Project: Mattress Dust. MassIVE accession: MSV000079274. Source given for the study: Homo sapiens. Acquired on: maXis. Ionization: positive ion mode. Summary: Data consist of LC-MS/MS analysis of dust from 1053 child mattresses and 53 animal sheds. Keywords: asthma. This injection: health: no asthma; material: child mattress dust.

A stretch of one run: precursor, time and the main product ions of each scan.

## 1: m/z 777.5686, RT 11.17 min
777.569/100

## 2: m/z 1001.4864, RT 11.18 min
1001.486/100
595.268/1

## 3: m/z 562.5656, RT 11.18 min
562.566/100
310.321/5
309.324/8
283.279/11
282.283/32
281.295/62
264.268/4
254.251/9
253.263/11

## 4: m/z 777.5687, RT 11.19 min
777.570/100
775.498/1
184.074/1

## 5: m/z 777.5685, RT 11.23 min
777.567/100
184.071/6

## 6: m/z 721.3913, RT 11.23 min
721.391/100
719.395/39
596.258/2
595.247/6
448.239/3
447.237/4
184.067/2

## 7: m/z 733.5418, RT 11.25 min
733.543/100
731.501/1

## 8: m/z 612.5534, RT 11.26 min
612.554/28
311.290/5
308.292/6
285.270/6
284.264/32
283.262/87
256.234/12
255.231/100

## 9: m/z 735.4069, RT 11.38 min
735.407/100
733.543/4
733.481/2
609.272/3
595.252/3
461.247/2

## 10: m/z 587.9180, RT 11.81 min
310.310/43
309.325/79
282.278/44
281.294/100

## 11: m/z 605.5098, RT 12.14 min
605.509/100
603.602/6
602.596/6
326.309/7
324.353/4
323.341/4
310.310/8
295.309/8
283.263/12

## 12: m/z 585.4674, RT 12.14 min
585.469/100
583.455/12
283.262/4

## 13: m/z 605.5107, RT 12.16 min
605.512/100
603.594/4
602.596/4
324.344/3
323.343/9
295.311/10
283.263/4
282.279/4

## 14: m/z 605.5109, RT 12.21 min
605.510/100
603.459/4
603.412/4
323.342/7
310.311/6
296.312/7
295.311/13
283.264/6
282.278/5

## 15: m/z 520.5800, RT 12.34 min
520.581/100
270.314/5

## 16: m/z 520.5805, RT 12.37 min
520.581/100
270.316/3

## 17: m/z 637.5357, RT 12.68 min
637.536/100
635.521/6
312.294/5
311.295/19
310.279/6
309.278/15
283.263/27

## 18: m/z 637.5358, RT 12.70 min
637.537/100
635.515/6
311.294/14
310.280/5
309.279/9
284.266/5
283.263/31

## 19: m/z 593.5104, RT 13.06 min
593.509/100
591.579/22
311.293/6

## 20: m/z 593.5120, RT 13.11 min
593.512/100
591.583/14

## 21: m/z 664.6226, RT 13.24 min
664.621/37
313.299/5
312.297/22
311.293/100
310.283/20
309.278/99
283.262/7

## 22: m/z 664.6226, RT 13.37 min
664.621/40
313.302/6
312.298/17
311.294/100
310.281/23
309.279/93
283.263/4

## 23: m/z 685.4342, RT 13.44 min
685.434/100
